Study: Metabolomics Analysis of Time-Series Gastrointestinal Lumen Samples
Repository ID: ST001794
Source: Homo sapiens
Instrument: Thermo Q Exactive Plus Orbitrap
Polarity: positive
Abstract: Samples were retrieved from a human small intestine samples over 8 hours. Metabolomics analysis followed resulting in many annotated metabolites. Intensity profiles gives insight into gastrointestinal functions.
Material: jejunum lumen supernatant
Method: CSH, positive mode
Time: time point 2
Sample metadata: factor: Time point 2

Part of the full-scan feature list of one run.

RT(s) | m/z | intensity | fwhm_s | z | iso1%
35 | 297.1319 | 7.3e4 | 2 | - | -
35 | 242.2123 | 1.0e5 | 4 | - | -
35 | 178.9932 | 7.8e4 | 6 | - | -
35 | 252.0467 | 7.7e4 | 5 | - | -
35 | 387.1815 | 4.5e5 | 2 | 1 | 24
35 | 404.2082 | 3.7e5 | 2 | 1 | 29
35 | 272.2233 | 2.8e5 | 2 | - | -
35 | 254.2125 | 2.5e5 | 1 | - | -
35 | 317.2810 | 1.2e5 | 2 | - | -
35 | 279.0944 | 1.2e5 | 2 | - | -
35 | 348.2395 | 9.8e4 | 3 | - | -
36 | 400.3072 | 2.2e5 | 2 | - | -
36 | 432.3119 | 1.3e5 | 2 | - | -
36 | 414.3016 | 9.8e4 | 1 | - | -
36 | 381.3124 | 9.2e4 | 5 | - | -
36 | 348.2029 | 3.5e5 | 2 | 1 | 19
36 | 214.1443 | 3.3e5 | 6 | - | -
36 | 243.1237 | 2.9e5 | 2 | - | -
36 | 288.1818 | 2.9e5 | 2 | - | -
36 | 260.1505 | 2.9e5 | 3 | - | -
36 | 265.1059 | 1.3e5 | 2 | - | -
37 | 287.1500 | 1.9e5 | 2 | - | -
37 | 309.1320 | 1.5e5 | 2 | - | -
37 | 228.2334 | 8.7e4 | 3 | - | -
37 | 159.0271 | 7.4e4 | 5 | - | -
37 | 453.3702 | 2.1e5 | 2 | - | -
37 | 253.1809 | 7.5e4 | 3 | - | -
37 | 318.2288 | 7.3e4 | 3 | - | -
38 | 343.2967 | 2.8e5 | 1 | - | -
38 | 245.1394 | 1.7e5 | 2 | - | -
38 | 362.2185 | 8.9e4 | 3 | - | -
38 | 346.8822 | 8.3e4 | 2 | - | -
38 | 290.1971 | 8.0e4 | 2 | - | -
38 | 390.2499 | 7.9e4 | 3 | - | -
38 | 254.2124 | 2.0e5 | 2 | - | -
38 | 450.3229 | 1.4e5 | 2 | - | -
38 | 350.8937 | 1.2e5 | 12 | - | -
38 | 237.1860 | 8.2e4 | 2 | - | -
39 | 198.1777 | 2.2e5 | 5 | - | -
39 | 327.0093 | 1.1e5 | 2 | - | -
39 | 329.0064 | 1.0e5 | 2 | - | -
39 | 368.2805 | 1.3e5 | 3 | - | -
39 | 323.2228 | 1.0e5 | 2 | - | -
40 | 125.9867 | 2.9e5 | 70 | - | -
40 | 196.1215 | 8.4e4 | 21 | - | -
40 | 311.1273 | 1.9e5 | 2 | - | -
40 | 404.3022 | 1.8e5 | 2 | - | -
40 | 311.1863 | 1.8e5 | 2 | - | -
40 | 381.2259 | 7.4e4 | 2 | - | -
41 | 419.2418 | 4.1e5 | 2 | - | -
41 | 442.3178 | 3.9e5 | 2 | - | -
41 | 414.2863 | 2.2e5 | 2 | - | -
41 | 318.1923 | 2.0e5 | 2 | - | -
41 | 364.2344 | 1.6e5 | 3 | - | -
41 | 341.1969 | 1.4e5 | 2 | - | -
41 | 415.2128 | 7.9e4 | 3 | - | -
41 | 460.2710 | 1.7e5 | 5 | 1 | 42
41 | 346.2237 | 8.4e4 | 1 | - | -
42 | 172.1701 | 3.0e5 | 2 | - | -
42 | 343.1327 | 1.8e5 | 3 | - | -
42 | 460.3756 | 9.7e4 | 2 | - | -
42 | 354.2287 | 8.1e4 | 2 | - | -
42 | 256.2280 | 3.5e5 | 4 | 1 | 28
42 | 278.2101 | 1.6e5 | 3 | - | -
42 | 152.9476 | 1.1e5 | 18 | - | -
42 | 406.2447 | 1.0e5 | 2 | - | -
43 | 301.2859 | 3.3e5 | 2 | - | -
43 | 415.3178 | 2.3e5 | 3 | - | -
43 | 209.1547 | 1.8e5 | 2 | - | -
43 | 330.2651 | 1.5e5 | 7 | - | -
43 | 392.3022 | 1.4e5 | 2 | - | -
43 | 198.1773 | 2.4e5 | 18 | - | -
43 | 302.2338 | 1.3e5 | 6 | - | -
43 | 198.1958 | 1.1e5 | 17 | - | -
43 | 268.2278 | 1.0e5 | 1 | - | -
44 | 323.2706 | 2.6e5 | 1 | - | -
44 | 242.2850 | 2.2e5 | 1 | - | -
44 | 437.3752 | 2.0e5 | 3 | 1 | 31
44 | 215.1058 | 1.0e5 | 3 | - | -
44 | 290.2699 | 9.3e4 | 2 | - | -
44 | 140.0687 | 7.3e4 | 2 | - | -
44 | 269.1659 | 4.7e5 | 1 | - | -
44 | 217.1628 | 1.1e5 | 3 | - | -
44 | 307.1891 | 8.2e4 | 6 | - | -
45 | 253.1809 | 1.6e5 | 2 | - | -
45 | 213.2290 | 1.2e5 | 2 | - | -
45 | 214.9569 | 1.1e5 | 3 | - | -
45 | 196.2218 | 8.8e4 | 7 | - | -
45 | 197.1683 | 8.2e4 | 15 | - | -
45 | 227.2013 | 4.5e5 | 2 | - | -
45 | 200.2380 | 3.6e5 | 1 | - | -
45 | 149.0603 | 2.6e5 | 2 | - | -
45 | 360.1818 | 2.2e5 | 2 | - | -
45 | 282.2440 | 1.4e5 | 2 | - | -
45 | 488.3597 | 9.3e4 | 2 | - | -
45 | 376.3070 | 4.8e5 | 1 | - | -
45 | 237.1858 | 4.7e5 | 2 | - | -
45 | 332.2806 | 4.5e5 | 1 | - | -
45 | 191.1801 | 3.3e5 | 2 | - | -
45 | 219.1750 | 1.4e5 | 3 | - | -
45 | 337.2371 | 1.4e5 | 3 | - | -
45 | 276.1999 | 1.2e5 | 2 | - | -
45 | 382.2967 | 1.2e5 | 2 | - | -
45 | 186.1859 | 7.6e4 | 4 | - | -
45 | 354.2651 | 7.4e4 | 2 | - | -
46 | 280.2646 | 2.6e5 | 2 | - | -
46 | 302.1413 | 2.1e5 | 2 | - | -
46 | 343.3330 | 1.2e5 | 3 | - | -
46 | 219.1961 | 8.2e4 | 7 | - | -
46 | 298.2752 | 7.7e4 | 3 | - | -
46 | 302.3064 | 1.2e5 | 5 | - | -
46 | 282.9061 | 1.1e5 | 18 | - | -
47 | 252.0467 | 1.1e5 | 16 | - | -
47 | 324.8942 | 1.1e5 | 32 | - | -
47 | 300.9167 | 7.7e4 | 9 | - | -
47 | 214.0346 | 4.5e5 | 11 | - | -
47 | 196.1187 | 9.2e4 | 11 | - | -
47 | 214.9178 | 8.8e4 | 5 | - | -
48 | 418.8813 | 9.7e4 | 27 | - | -
50 | 214.0644 | 1.0e5 | 6 | - | -
50 | 142.0043 | 2.6e5 | 28 | - | -
50 | 230.2486 | 3.1e5 | 3 | 1 | 16
50 | 214.1509 | 2.9e5 | 6 | - | -
51 | 360.3124 | 9.3e4 | 2 | - | -
51 | 357.1484 | 8.7e4 | 3 | - | -
52 | 376.3071 | 8.5e4 | 4 | - | -
52 | 158.0198 | 7.5e4 | 27 | - | -
53 | 152.9476 | 1.3e5 | 13 | - | -
54 | 298.2751 | 1.1e5 | 4 | - | -
54 | 327.0794 | 9.8e4 | 3 | - | -
54 | 198.1774 | 2.2e5 | 10 | - | -
55 | 214.0313 | 4.2e5 | 5 | - | -
55 | 200.1441 | 1.1e5 | 3 | - | -
55 | 159.0271 | 8.9e4 | 11 | - | -
55 | 214.0645 | 8.0e4 | 5 | - | -
55 | 214.1194 | 7.4e4 | 5 | - | -
56 | 214.0362 | 3.6e5 | 7 | 1 | 7
56 | 218.1522 | 7.9e4 | 7 | - | -
56 | 214.9577 | 1.3e5 | 3 | - | -
56 | 421.2921 | 1.3e5 | 4 | 1 | 22
56 | 228.1968 | 1.0e5 | 11 | - | -
56 | 158.0348 | 8.3e4 | 8 | - | -
58 | 198.1967 | 1.2e5 | 14 | - | -
58 | 214.0610 | 8.8e4 | 7 | - | -
59 | 219.1961 | 1.6e5 | 4 | - | -
59 | 196.1619 | 1.5e5 | 24 | - | -
59 | 236.2226 | 1.0e5 | 3 | - | -
59 | 198.1955 | 1.1e5 | 7 | - | -
60 | 143.1547 | 8.8e4 | 21 | - | -
61 | 142.9967 | 1.9e5 | 38 | - | -
61 | 294.2073 | 9.1e4 | 3 | - | -
61 | 322.2386 | 8.8e4 | 4 | - | -
61 | 159.0271 | 8.0e4 | 14 | - | -
61 | 200.2017 | 1.7e5 | 4 | - | -
61 | 371.1640 | 1.7e5 | 7 | - | -
61 | 258.2440 | 1.2e5 | 4 | - | -
61 | 158.0350 | 8.8e4 | 8 | - | -
61 | 275.2784 | 8.1e4 | 11 | - | -
61 | 198.1959 | 1.1e5 | 11 | - | -
61 | 214.1231 | 7.6e4 | 5 | - | -
62 | 142.1595 | 8.6e4 | 8 | - | -
62 | 315.1967 | 3.0e5 | 3 | 1 | 18
62 | 509.4803 | 1.5e5 | 4 | 1 | 17
62 | 444.3573 | 7.5e4 | 3 | - | -
63 | 523.4960 | 1.1e5 | 4 | - | -
63 | 302.1416 | 8.7e4 | 10 | - | -
64 | 267.1729 | 3.7e5 | 3 | - | -
64 | 354.2780 | 8.8e4 | 3 | - | -
64 | 506.2027 | 7.6e4 | 3 | - | -
64 | 491.3258 | 1.0e5 | 4 | - | -
64 | 238.2538 | 8.7e4 | 3 | - | -
64 | 370.2278 | 8.5e4 | 3 | - | -
64 | 163.0759 | 8.3e4 | 2 | - | -
65 | 214.0678 | 1.3e5 | 34 | - | -
65 | 388.2133 | 1.1e5 | 4 | - | -
67 | 502.2941 | 7.3e4 | 5 | - | -
67 | 392.3021 | 2.5e5 | 3 | 1 | 22
67 | 364.2705 | 2.1e5 | 3 | - | -
67 | 369.2261 | 1.8e5 | 3 | - | -
67 | 347.2441 | 1.3e5 | 3 | - | -
67 | 158.0352 | 8.0e4 | 3 | - | -
67 | 331.1681 | 1.4e5 | 3 | - | -
67 | 282.9062 | 1.0e5 | 15 | - | -
67 | 376.2258 | 9.9e4 | 3 | - | -
68 | 285.1625 | 7.6e4 | 3 | - | -
68 | 313.1446 | 3.4e5 | 3 | 1 | 28
68 | 335.1265 | 2.1e5 | 3 | - | -
68 | 214.1435 | 1.5e5 | 3 | - | -
70 | 213.2288 | 1.3e5 | 7 | - | -
70 | 260.1521 | 9.3e4 | 4 | - | -
70 | 215.1056 | 7.9e4 | 11 | - | -
70 | 139.1234 | 4.8e5 | 15 | 1 | 12
70 | 252.0465 | 9.7e4 | 11 | - | -
71 | 214.1094 | 2.2e5 | 23 | - | -
71 | 502.2943 | 7.4e4 | 2 | - | -
71 | 158.0343 | 7.4e4 | 5 | - | -
71 | 196.2204 | 9.3e4 | 16 | - | -
71 | 314.3063 | 7.7e4 | 3 | - | -
71 | 242.2851 | 2.4e5 | 3 | 1 | 23
71 | 269.2484 | 1.8e5 | 4 | - | -
72 | 538.4598 | 1.7e5 | 4 | - | -
72 | 460.8696 | 9.8e4 | 10 | - | -
72 | 198.1899 | 2.4e5 | 4 | - | -
72 | 231.1221 | 1.3e5 | 4 | - | -
72 | 198.1961 | 1.1e5 | 10 | - | -
73 | 158.0305 | 1.9e5 | 4 | - | -
73 | 198.1772 | 2.2e5 | 4 | - | -
73 | 198.2361 | 7.4e4 | 11 | - | -
74 | 301.1418 | 3.5e5 | 4 | - | -
74 | 399.2519 | 1.2e5 | 3 | - | -
74 | 197.1683 | 9.4e4 | 38 | - | -
74 | 214.1128 | 1.1e5 | 9 | - | -
74 | 205.0868 | 8.1e4 | 4 | - | -
75 | 220.9351 | 3.3e5 | 138 | - | -
75 | 196.1809 | 1.8e5 | 163 | - | -
75 | 198.1947 | 1.2e5 | 43 | - | -
75 | 158.0350 | 8.4e4 | 10 | - | -
75 | 164.9306 | 1.1e5 | 15 | - | -
76 | 258.2801 | 4.5e5 | 3 | 1 | 21
76 | 269.2098 | 4.2e5 | 3 | - | -
76 | 308.2806 | 2.3e5 | 3 | - | -
76 | 291.2540 | 2.2e5 | 3 | - | -
76 | 336.3118 | 1.0e5 | 3 | - | -
76 | 576.4125 | 8.0e4 | 2 | - | -
76 | 620.4386 | 8.0e4 | 2 | - | -
76 | 532.3864 | 7.5e4 | 2 | - | -
77 | 214.0331 | 4.2e5 | 5 | - | -
77 | 214.9573 | 1.1e5 | 9 | - | -
77 | 444.3335 | 8.4e4 | 2 | - | -
77 | 214.0678 | 1.2e5 | 6 | - | -
77 | 488.3594 | 7.6e4 | 4 | - | -
77 | 159.0271 | 9.5e4 | 19 | - | -
78 | 572.2295 | 1.2e5 | 3 | - | -
78 | 332.3324 | 9.3e4 | 4 | - | -
78 | 510.2582 | 4.1e5 | 3 | 1 | 23
78 | 198.1773 | 2.4e5 | 5 | - | -
78 | 578.2464 | 1.3e5 | 3 | - | -
78 | 640.2170 | 7.7e4 | 4 | - | -
80 | 471.3808 | 3.3e5 | 4 | 1 | 30
80 | 343.3330 | 1.4e5 | 5 | 1 | 17
80 | 516.4387 | 1.1e5 | 3 | 1 | 46
80 | 214.1164 | 9.0e4 | 8 | - | -
80 | 139.1234 | 4.8e5 | 6 | - | -
80 | 214.1502 | 3.9e5 | 6 | - | -
80 | 320.2572 | 1.2e5 | 7 | - | -
80 | 250.1788 | 7.8e4 | 4 | - | -
81 | 298.2752 | 1.2e5 | 5 | - | -
81 | 372.3485 | 8.0e4 | 3 | - | -
82 | 214.0639 | 8.8e4 | 3 | - | -
82 | 198.1773 | 2.3e5 | 14 | - | -
82 | 196.2220 | 9.1e4 | 14 | - | -
83 | 392.8822 | 8.4e4 | 5 | - | -
84 | 214.0643 | 8.2e4 | 4 | - | -
84 | 158.0199 | 7.8e4 | 10 | - | -
85 | 196.1598 | 1.5e5 | 58 | - | -
85 | 214.1508 | 3.7e5 | 7 | - | -
85 | 332.3324 | 1.5e5 | 6 | 1 | 20
85 | 414.8699 | 8.9e4 | 4 | - | -
86 | 496.3415 | 3.9e5 | 4 | 1 | 23
86 | 471.3810 | 2.5e5 | 4 | 1 | 34
87 | 214.1161 | 9.6e4 | 3 | - | -
87 | 158.0353 | 8.3e4 | 7 | - | -
88 | 139.1235 | 4.8e5 | 10 | - | -
88 | 196.1211 | 9.4e4 | 21 | - | -
90 | 510.2771 | 2.9e5 | 3 | 1 | 32
90 | 416.3385 | 1.2e5 | 3 | - | -
90 | 283.2756 | 9.6e4 | 7 | - | -
90 | 140.0687 | 9.3e4 | 9 | - | -
91 | 305.2486 | 9.1e4 | 3 | - | -
92 | 197.1682 | 8.9e4 | 6 | - | -
93 | 158.0198 | 8.3e4 | 8 | - | -
93 | 142.9967 | 2.1e5 | 81 | - | -
93 | 228.2332 | 7.9e4 | 7 | - | -
93 | 232.1150 | 7.6e4 | 6 | - | -
93 | 141.9591 | 7.4e4 | 3 | - | -
94 | 214.1094 | 2.0e5 | 13 | - | -
94 | 417.3699 | 1.6e5 | 3 | 1 | 39
94 | 252.0467 | 1.3e5 | 26 | - | -
94 | 431.3858 | 1.1e5 | 2 | - | -
94 | 139.1235 | 4.5e5 | 2 | - | -
94 | 352.2470 | 4.2e5 | 3 | 1 | 24
94 | 170.1181 | 2.4e5 | 3 | - | -
94 | 425.2160 | 1.6e5 | 3 | - | -
94 | 172.1338 | 1.6e5 | 3 | - | -
94 | 153.0916 | 1.3e5 | 3 | - | -
94 | 135.0809 | 1.1e5 | 3 | - | -
95 | 448.2921 | 2.4e5 | 3 | 1 | 31
95 | 374.3025 | 1.9e5 | 3 | - | -
95 | 403.2342 | 1.7e5 | 4 | - | -
95 | 198.1346 | 7.3e4 | 33 | - | -
95 | 722.5064 | 1.1e5 | 3 | - | -
95 | 418.8811 | 8.7e4 | 12 | - | -
95 | 276.1997 | 7.7e4 | 3 | - | -
96 | 214.0308 | 3.9e5 | 3 | - | -
96 | 522.3571 | 9.3e4 | 4 | - | -
96 | 214.1454 | 4.3e5 | 4 | - | -
96 | 158.0304 | 1.9e5 | 5 | - | -
96 | 634.4545 | 1.6e5 | 3 | 1 | 36
96 | 380.2595 | 1.4e5 | 3 | - | -
96 | 678.4805 | 8.3e4 | 3 | - | -
96 | 425.3177 | 8.2e4 | 2 | - | -
96 | 381.2627 | 8.0e4 | 2 | - | -
96 | 215.1054 | 7.8e4 | 4 | - | -
97 | 214.0341 | 4.8e5 | 28 | - | -
97 | 590.4285 | 2.5e5 | 3 | 1 | 36
97 | 218.1521 | 8.6e4 | 7 | - | -
97 | 214.9574 | 1.2e5 | 16 | - | -
97 | 546.4019 | 4.4e5 | 4 | 1 | 31
97 | 413.2677 | 1.0e5 | 16 | - | -
97 | 183.1944 | 7.9e4 | 7 | - | -
98 | 398.3279 | 4.6e5 | 3 | 1 | 21
98 | 442.3542 | 3.1e5 | 4 | 1 | 30
98 | 486.3808 | 2.3e5 | 3 | 1 | 30
98 | 397.2960 | 1.7e5 | 3 | - | -
98 | 375.2519 | 1.2e5 | 3 | - | -
98 | 326.2699 | 1.1e5 | 3 | - | -
98 | 331.2254 | 7.5e4 | 2 | - | -
98 | 354.3014 | 7.4e4 | 2 | - | -
98 | 419.2782 | 1.3e5 | 3 | - | -
98 | 480.3101 | 9.6e4 | 4 | - | -
98 | 324.8943 | 9.4e4 | 24 | - | -
99 | 532.3392 | 9.3e4 | 3 | - | -
100 | 214.0680 | 1.1e5 | 2 | - | -
100 | 346.8820 | 1.3e5 | 30 | - | -
101 | 172.1338 | 2.7e5 | 3 | - | -
101 | 417.3699 | 1.6e5 | 2 | - | -
101 | 374.3026 | 1.3e5 | 3 | - | -
101 | 196.1618 | 1.0e5 | 5 | - | -
101 | 170.1180 | 9.8e4 | 3 | - | -
101 | 431.3857 | 8.7e4 | 2 | - | -
102 | 352.2469 | 3.3e5 | 3 | 1 | 22
102 | 188.1287 | 1.4e5 | 3 | - | -
102 | 196.1192 | 9.7e4 | 17 | - | -
103 | 198.1774 | 2.3e5 | 19 | - | -
103 | 139.1234 | 4.8e5 | 23 | - | -
103 | 434.0183 | 1.2e5 | 13 | - | -
103 | 491.2937 | 1.1e5 | 4 | - | -
103 | 196.1564 | 9.5e4 | 38 | - | -
104 | 196.2227 | 8.1e4 | 5 | - | -
105 | 424.8981 | 1.1e5 | 19 | - | -
105 | 197.1683 | 8.7e4 | 35 | - | -
106 | 158.0198 | 7.9e4 | 6 | - | -
106 | 158.0352 | 8.5e4 | 11 | - | -
107 | 214.0644 | 1.4e5 | 14 | - | -
107 | 594.3097 | 1.4e5 | 4 | 1 | 27
107 | 668.3148 | 1.3e5 | 4 | - | -
107 | 366.3014 | 1.0e5 | 2 | - | -
107 | 510.1418 | 1.0e5 | 4 | - | -
107 | 303.2329 | 8.7e4 | 2 | - | -
108 | 127.5867 | 3.5e5 | 4 | - | -
108 | 600.3269 | 3.3e5 | 3 | 1 | 29
108 | 127.5897 | 2.2e5 | 4 | - | -
108 | 548.3130 | 1.1e5 | 2 | - | -
108 | 214.1459 | 4.3e5 | 10 | - | -
108 | 590.2976 | 1.2e5 | 4 | - | -
108 | 214.1169 | 1.1e5 | 6 | - | -
108 | 127.8376 | 1.0e5 | 3 | - | -
108 | 228.2332 | 9.9e4 | 3 | - | -
108 | 510.5656 | 9.9e4 | 3 | - | -
109 | 402.3594 | 1.4e5 | 3 | - | -
110 | 213.2333 | 7.7e4 | 4 | - | -
111 | 228.1969 | 9.3e4 | 2 | - | -
111 | 214.1127 | 1.7e5 | 8 | - | -
111 | 214.0644 | 1.5e5 | 2 | - | -
114 | 198.1773 | 2.1e5 | 4 | - | -
114 | 135.0809 | 1.4e5 | 3 | - | -
114 | 196.1214 | 8.4e4 | 10 | - | -
115 | 326.3793 | 4.4e5 | 3 | 1 | 24
115 | 512.4170 | 1.2e5 | 3 | - | -
115 | 213.2285 | 1.1e5 | 5 | - | -
115 | 214.9578 | 1.0e5 | 5 | - | -
115 | 434.0183 | 8.8e4 | 7 | - | -
115 | 556.4438 | 8.6e4 | 2 | - | -
115 | 324.8942 | 9.0e4 | 9 | - | -
115 | 392.8819 | 7.4e4 | 4 | - | -
116 | 144.9827 | 2.4e5 | 4 | - | -
116 | 158.0304 | 2.2e5 | 5 | - | -
116 | 468.3909 | 1.2e5 | 3 | - | -
116 | 196.2222 | 8.0e4 | 8 | - | -
116 | 424.3647 | 1.7e5 | 3 | - | -
116 | 198.1966 | 1.2e5 | 39 | - | -
116 | 214.1164 | 1.2e5 | 10 | - | -
117 | 275.2589 | 1.2e5 | 3 | - | -
117 | 336.3274 | 8.8e4 | 3 | - | -
117 | 237.0773 | 8.7e4 | 13 | - | -
117 | 159.0270 | 8.1e4 | 8 | - | -
117 | 282.9060 | 7.6e4 | 4 | - | -
117 | 286.3113 | 7.4e4 | 3 | - | -
117 | 380.3381 | 9.0e4 | 3 | - | -
117 | 460.8695 | 8.9e4 | 6 | - | -
117 | 336.3117 | 7.9e4 | 3 | - | -
118 | 275.2783 | 9.0e4 | 3 | - | -
119 | 214.0643 | 1.5e5 | 2 | - | -
119 | 159.0269 | 7.7e4 | 2 | - | -
119 | 140.1268 | 7.6e4 | 2 | - | -
120 | 142.0042 | 2.4e5 | 2 | - | -
120 | 439.3043 | 8.8e4 | 2 | - | -
122 | 158.0199 | 8.7e4 | 8 | - | -
122 | 159.0270 | 7.6e4 | 5 | - | -
123 | 491.2934 | 1.8e5 | 3 | 1 | 39
